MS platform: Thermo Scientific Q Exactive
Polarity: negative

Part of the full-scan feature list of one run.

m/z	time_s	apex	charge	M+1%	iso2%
360.122	702	2.0e6	-	-	-
241.081	702	1.1e6	-	-	-
161.045	703	8.8e6	-	-	-
119.017	703	1.0e6	-	-	-
242.051	703	2.2e7	-	-	-
181.060	703	1.2e6	-	-	-
359.119	704	1.6e7	-	-	-
87.009	705	1.9e6	-	-	-
367.105	705	1.0e6	-	-	-
131.035	707	2.5e6	-	-	-
119.017	708	1.0e6	-	-	-
106.041	711	1.7e6	1	4	-
251.070	714	3.6e6	1	8	4
117.019	715	7.6e6	1	5	1
73.029	715	1.4e6	-	-	-
85.999	717	2.7e6	-	-	-
188.056	721	1.2e7	1	8	-
147.030	735	1.7e6	1	6	-
146.966	738	4.3e6	-	-	-
96.970	741	1.0e6	-	-	-
119.017	741	1.2e6	-	-	-
99.006	747	1.1e6	-	-	-
138.020	749	3.1e6	1	7	1
182.009	750	5.5e6	1	8	1
94.030	750	3.0e6	1	6	-
103.004	752	1.1e6	1	4	-
152.002	761	2.0e6	-	-	-
134.895	765	3.7e6	-	-	-
136.892	765	1.2e6	-	-	-
320.092	768	2.2e6	1	11	5
134.047	769	7.6e6	-	-	-
108.013	773	1.2e6	-	-	-
116.929	774	1.5e6	-	-	-
193.035	774	1.9e6	1	7	-
164.039	775	1.3e6	-	-	-
88.040	777	1.4e6	1	4	-
119.054	778	1.1e6	-	-	-
133.014	779	6.5e7	1	5	1
115.004	779	4.3e6	-	-	-
118.051	780	2.5e7	-	-	-
123.902	781	8.0e6	1	1	65
127.897	781	1.1e6	-	-	-
114.936	783	2.8e6	1	2	43
146.046	784	1.2e8	1	6	1
288.120	784	1.3e7	1	11	1
102.056	784	1.1e7	1	4	-
128.035	784	1.0e7	1	5	-
304.061	784	2.0e6	1	11	-
168.028	784	1.5e6	1	6	-
306.076	786	4.4e7	1	11	4
145.990	786	1.0e6	-	-	-
173.056	788	1.3e6	1	8	4
219.562	789	1.2e6	2	19	-
606.074	794	7.1e6	1	21	5
160.061	794	4.0e6	1	5	-
302.533	794	2.2e6	-	-	-
145.117	794	1.0e6	1	6	-
145.062	796	1.3e8	1	6	1
127.051	796	6.5e6	1	6	-
227.065	796	1.2e6	1	8	-
146.059	796	1.0e6	-	-	-
96.960	798	9.1e7	1	0	5
194.927	798	3.3e6	-	-	-
98.025	798	1.7e6	1	5	-
166.014	798	1.5e6	1	8	-
243.029	798	1.1e6	-	-	-
145.007	798	1.1e6	-	-	-
74.024	799	1.3e7	1	3	-
173.009	799	5.1e6	1	7	1
321.087	799	5.0e6	1	11	4
129.019	799	1.3e6	1	6	-
304.115	801	3.3e6	1	12	-
565.048	803	8.6e6	1	16	5
104.035	805	1.7e7	1	4	2
346.056	805	2.0e6	1	13	-
354.061	806	2.3e6	1	10	4
78.959	806	1.1e6	-	-	-
171.006	808	1.0e7	1	4	-
132.030	808	4.3e6	1	5	-
110.985	808	2.0e6	-	-	-
214.048	811	1.6e7	1	6	1
316.117	811	8.7e6	1	11	2
323.028	811	2.8e6	1	9	2
242.080	811	2.1e6	1	7	-
338.066	811	2.0e6	1	9	4
300.049	811	1.8e6	1	10	2
174.088	814	2.0e6	1	6	-
78.959	814	1.2e6	-	-	-
318.096	814	1.1e6	1	11	-
662.102	815	6.6e6	1	24	6
579.027	815	1.6e6	1	17	-
333.059	815	1.5e6	1	10	-
166.975	815	1.4e6	1	4	-
131.083	815	1.3e6	1	7	-
337.082	817	3.0e6	1	10	4
99.006	817	1.0e6	-	-	-
275.125	820	2.5e6	1	12	-
116.929	820	2.3e6	-	-	-
273.002	822	5.4e6	1	7	2
667.064	824	1.5e7	1	26	48
611.145	824	1.1e7	1	24	8
333.029	824	7.9e6	2	25	-
426.022	824	6.1e6	1	11	3
305.069	824	3.8e6	2	24	-
334.026	824	3.6e6	2	27	-
742.068	824	1.7e6	1	25	7
671.057	824	1.3e6	1	32	25
425.081	824	1.1e6	1	13	8
191.020	825	2.9e7	1	8	1
259.022	825	6.8e6	1	6	2
293.486	825	6.4e6	2	26	-
263.475	825	5.2e6	2	23	-
201.025	825	5.1e6	1	3	13
587.979	825	4.7e6	1	28	16
111.009	825	1.6e6	1	7	-
505.988	827	1.6e7	1	12	3
184.985	827	1.8e6	1	4	-
252.490	827	1.3e6	-	-	-
312.464	829	4.0e6	2	26	-
97.000	829	2.5e6	-	-	-
603.965	829	2.0e6	1	12	-
625.934	829	1.3e6	1	23	17
356.999	829	1.0e6	-	-	-
96.938	830	3.0e6	-	-	-
482.961	830	1.9e6	1	9	-
361.452	830	1.0e6	1	19	-
179.056	832	5.2e6	1	7	-
239.077	832	4.8e6	1	8	2
196.895	832	3.0e6	-	-	-
277.033	832	1.5e6	1	10	-
96.970	834	3.9e8	1	0	1
194.946	834	9.6e7	1	0	2
78.959	834	6.8e7	1	0	1
176.936	834	3.8e7	1	0	1
292.923	834	3.3e7	1	0	3
390.900	834	9.4e6	-	-	-
156.991	834	3.4e6	1	3	2
586.854	834	1.3e6	-	-	-
412.882	834	1.2e6	-	-	-
132.946	834	1.1e6	-	-	-
96.939	835	4.1e6	-	-	-
216.928	835	3.5e6	-	-	-
488.877	835	3.1e6	-	-	-
158.925	835	2.5e6	-	-	-
314.905	835	2.1e6	-	-	-
97.001	837	3.3e6	-	-	-
178.972	837	2.9e6	-	-	-
174.947	839	2.3e6	-	-	-
211.001	846	1.0e6	-	-	-
96.939	848	1.2e6	-	-	-
140.012	849	1.2e6	-	-	-
242.080	865	1.3e7	1	8	1
168.043	865	5.0e6	1	4	-
280.035	865	2.6e6	1	6	-
94.981	909	6.2e6	-	-	-
119.017	917	1.9e6	-	-	-
196.895	956	1.8e6	-	-	-
75.008	975	2.2e6	1	2	-
115.040	976	1.2e6	-	-	-
116.072	978	1.1e6	1	6	-
194.946	990	5.6e6	-	-	-
254.968	992	2.9e6	-	-	-
294.903	992	1.0e6	-	-	-
292.924	992	1.0e6	1	5	-
158.970	992	3.7e6	1	4	8
137.996	992	1.2e6	-	-	-
114.980	993	2.1e6	1	2	-
236.918	994	1.3e6	-	-	-
156.991	994	1.2e8	1	5	8
220.887	994	1.0e6	-	-	-
141.072	995	1.4e6	-	-	-
278.929	995	2.8e6	1	6	1
220.944	996	2.3e6	1	4	-
336.971	996	2.0e6	1	10	18
294.960	996	1.7e6	1	9	-
276.949	996	1.5e6	-	-	-
140.965	996	1.4e6	-	-	-
196.983	997	3.3e6	-	-	-
140.962	997	1.8e6	-	-	-
360.932	997	1.6e6	1	8	14
376.963	997	1.4e6	-	-	-
106.041	997	1.6e6	-	-	-
119.017	997	1.8e6	-	-	-
146.966	998	2.3e6	-	-	-
176.983	998	1.6e6	-	-	-
262.955	999	5.8e6	-	-	-
298.931	999	1.6e6	-	-	-
238.994	999	1.1e7	1	7	2
278.986	999	6.0e6	-	-	-
302.947	999	1.4e6	-	-	-
178.972	999	8.3e6	1	3	1
141.070	999	5.0e6	-	-	-
204.970	999	3.3e6	1	4	-
116.973	999	1.1e6	-	-	-
344.958	1000	3.9e6	1	9	-
384.951	1000	1.2e6	-	-	-
75.008	1001	1.1e6	-	-	-
140.963	1002	7.3e6	-	-	-
78.959	1003	1.9e6	-	-	-
116.972	1003	1.3e6	-	-	-
352.945	1003	1.0e6	-	-	-
106.041	1003	2.4e6	-	-	-
426.961	1004	2.6e6	-	-	-
119.017	1004	7.5e6	1	5	4
142.996	1004	6.3e6	-	-	-
286.973	1005	2.5e6	-	-	-
179.038	1005	7.8e6	-	-	-
143.991	1005	4.1e6	-	-	-
508.964	1005	2.3e6	1	12	-
246.981	1005	1.2e7	1	6	2
360.989	1005	5.8e6	-	-	-
368.976	1006	2.6e6	1	10	-
450.980	1006	1.8e6	-	-	-
328.984	1006	9.7e6	1	9	-
282.957	1006	3.8e6	1	7	-
181.009	1006	3.2e7	1	5	-
140.964	1006	7.5e6	-	-	-
141.072	1006	6.9e6	-	-	-
260.975	1006	4.0e6	-	-	-
442.992	1006	3.2e6	-	-	-
78.959	1006	1.7e6	-	-	-
140.963	1007	8.2e6	-	-	-
78.959	1008	1.6e6	-	-	-
142.996	1009	6.1e6	-	-	-
364.961	1009	2.8e6	-	-	-
598.954	1009	1.2e6	1	10	-
122.022	1010	1.7e6	-	-	-
141.070	1010	8.8e6	-	-	-
680.958	1012	1.3e6	-	-	-
532.982	1013	1.6e6	-	-	-
223.124	1013	1.1e6	-	-	-
141.070	1014	9.2e6	-	-	-
119.017	1015	3.8e6	-	-	-
342.979	1015	1.2e6	-	-	-
291.007	1016	1.6e6	-	-	-
140.963	1016	1.0e7	-	-	-
213.085	1016	1.2e6	-	-	-
180.088	1016	1.0e6	-	-	-
264.016	1017	2.5e6	-	-	-
410.987	1019	1.1e7	-	-	-
127.997	1019	2.4e6	-	-	-
127.001	1019	5.3e6	-	-	-
78.959	1020	1.2e6	-	-	-
106.041	1020	1.1e6	-	-	-
131.083	1020	1.3e6	-	-	-
305.198	1021	1.0e6	-	-	-
141.071	1022	1.1e7	1	5	-
446.964	1022	1.7e6	-	-	-
140.965	1023	7.5e6	1	6	-
209.004	1023	1.3e6	-	-	-
492.990	1023	9.6e6	-	-	-
345.015	1024	3.4e7	-	-	-
623.982	1024	1.4e6	-	-	-
140.963	1024	1.1e7	1	4	-
304.851	1025	1.5e6	-	-	-
586.974	1025	1.3e6	2	43	-
614.985	1026	1.4e6	-	-	-
658.975	1026	1.3e6	-	-	-
142.020	1026	5.7e7	-	-	-
263.012	1026	3.3e7	-	-	-
96.970	1027	5.0e6	-	-	-
223.124	1027	1.4e6	-	-	-
411.991	1027	1.3e6	-	-	-
305.194	1027	1.5e6	-	-	-
140.964	1028	9.0e6	-	-	-
304.856	1028	1.2e6	-	-	-
512.986	1029	1.1e6	-	-	-
141.017	1029	1.2e9	-	-	-
222.910	1029	1.6e6	-	-	-
224.999	1030	1.5e6	-	-	-
96.970	1030	4.5e6	-	-	-
305.190	1030	1.2e6	-	-	-
143.021	1031	1.1e7	-	-	-
635.014	1031	2.0e6	-	-	-
140.965	1032	6.6e6	-	-	-
140.961	1032	2.7e6	-	-	-
427.018	1034	1.6e7	-	-	-
738.999	1034	9.8e6	1	22	-
553.011	1034	3.9e6	-	-	-
346.019	1034	3.1e6	1	25	-
627.975	1034	1.8e6	-	-	-
575.494	1034	1.4e6	-	-	-
224.023	1034	1.8e7	-	-	-
140.965	1034	5.3e6	-	-	-
553.988	1034	1.2e6	-	-	-
96.970	1034	4.6e6	-	-	-
223.130	1034	1.4e6	-	-	-
904.007	1036	1.2e6	-	-	-
686.017	1036	3.0e6	-	-	-
926.965	1036	1.1e6	-	-	-
141.070	1037	1.1e7	1	5	-
223.127	1037	1.8e6	-	-	-
305.194	1037	1.6e6	-	-	-
750.980	1037	1.5e6	-	-	-
762.960	1037	1.3e6	-	-	-
658.000	1037	2.2e6	1	21	-
657.497	1037	1.6e6	-	-	-
821.002	1038	7.4e6	1	25	-
574.993	1038	1.3e7	1	13	-
533.991	1038	3.3e6	-	-	-
645.015	1038	2.9e6	1	18	-
471.033	1038	2.6e6	-	-	-
727.018	1038	2.5e6	-	-	-
106.041	1038	1.8e6	-	-	-
850.022	1038	1.6e6	-	-	-
528.966	1038	1.2e6	-	-	-
307.027	1039	4.8e6	-	-	-
304.851	1039	1.6e6	-	-	-
140.963	1039	1.0e7	-	-	-
668.977	1039	1.6e6	-	-	-
844.963	1039	1.3e6	-	-	-
809.522	1039	1.0e6	-	-	-
780.000	1040	2.0e6	-	-	-
832.982	1040	1.2e6	-	-	-
373.010	1040	1.1e6	-	-	-
791.981	1040	1.3e6	1	31	-
305.198	1040	1.1e6	-	-	-
510.025	1041	1.2e6	-	-	-
698.499	1041	1.2e6	-	-	-
961.046	1041	1.4e6	1	36	-
635.040	1041	1.4e6	-	-	-
862.002	1041	1.3e6	2	73	-
756.039	1041	1.1e6	-	-	-
891.023	1041	1.1e6	2	63	-
615.995	1041	3.8e6	-	-	-
604.014	1041	2.2e6	1	19	-
551.032	1042	4.9e7	1	15	-
715.038	1042	1.7e7	1	22	5
879.043	1042	3.7e6	1	28	-
697.997	1042	3.1e6	-	-	-
985.007	1042	2.8e6	-	-	-
696.988	1042	1.4e6	-	-	-
686.518	1042	1.3e6	-	-	-
471.009	1042	1.3e6	-	-	-
768.521	1042	1.2e6	-	-	-
563.013	1042	1.1e6	-	-	-
780.502	1042	1.0e6	-	-	-
388.030	1042	1.8e7	1	23	-
470.033	1042	1.1e7	-	-	-
739.500	1042	1.1e6	-	-	-
594.989	1042	1.1e6	-	-	-
645.516	1042	1.3e6	-	-	-
809.021	1043	2.1e6	1	19	-
768.020	1043	2.0e6	1	29	-
616.496	1043	1.5e6	-	-	-
305.023	1043	2.7e8	1	9	-
223.020	1043	2.7e8	-	-	-
387.026	1043	1.7e8	-	-	-
469.029	1043	9.0e7	-	-	-
633.035	1043	2.7e7	1	19	-
656.996	1043	1.3e7	-	-	-
797.041	1043	8.1e6	1	25	-
509.021	1043	7.4e6	-	-	-
903.005	1043	4.7e6	-	-	-
225.024	1043	3.5e6	-	-	-
553.036	1043	1.9e6	1	15	-
428.022	1043	1.9e6	-	-	-
140.966	1043	1.6e6	-	-	-
493.994	1043	1.4e6	-	-	-
534.493	1043	1.2e6	-	-	-
778.992	1043	1.2e6	-	-	-
96.970	1043	4.1e6	-	-	-
709.978	1043	1.7e6	-	-	-
727.519	1043	1.3e6	-	-	-
140.963	1044	1.1e7	-	-	-
591.024	1044	2.3e6	-	-	-
306.019	1044	1.1e6	-	-	-
141.071	1044	1.0e7	-	-	-
836.976	1045	1.8e6	1	36	-
813.014	1045	1.4e6	1	31	24
222.916	1045	1.3e6	-	-	-
918.978	1045	1.1e6	1	31	-
746.986	1045	1.1e6	1	23	-
705.985	1045	1.0e6	1	27	-
403.000	1046	1.7e7	1	12	-
485.003	1046	1.1e7	1	14	8
567.006	1046	6.8e6	1	17	9
649.009	1046	4.7e6	1	18	-
731.012	1046	2.9e6	1	21	12
524.995	1046	1.6e6	-	-	-
322.995	1046	1.6e6	-	-	-
754.973	1046	2.4e6	1	20	12
664.983	1046	1.4e6	1	22	-
500.977	1046	1.4e6	1	11	-
223.124	1046	1.2e6	-	-	-
305.190	1046	1.0e6	-	-	-
582.980	1046	1.7e6	-	-	-
320.997	1047	2.4e7	1	9	-
672.970	1047	2.8e6	-	-	-
418.974	1047	1.5e6	-	-	-
238.994	1047	1.2e7	1	6	7
360.989	1047	6.9e6	1	8	8
142.996	1047	6.4e6	-	-	-
442.992	1047	4.2e6	1	10	6
140.961	1047	3.7e6	-	-	-
590.967	1047	2.8e6	-	-	-
336.971	1047	1.3e6	1	14	-
568.985	1047	1.1e6	-	-	-
404.997	1047	1.1e6	-	-	-
156.991	1048	4.8e7	1	5	8
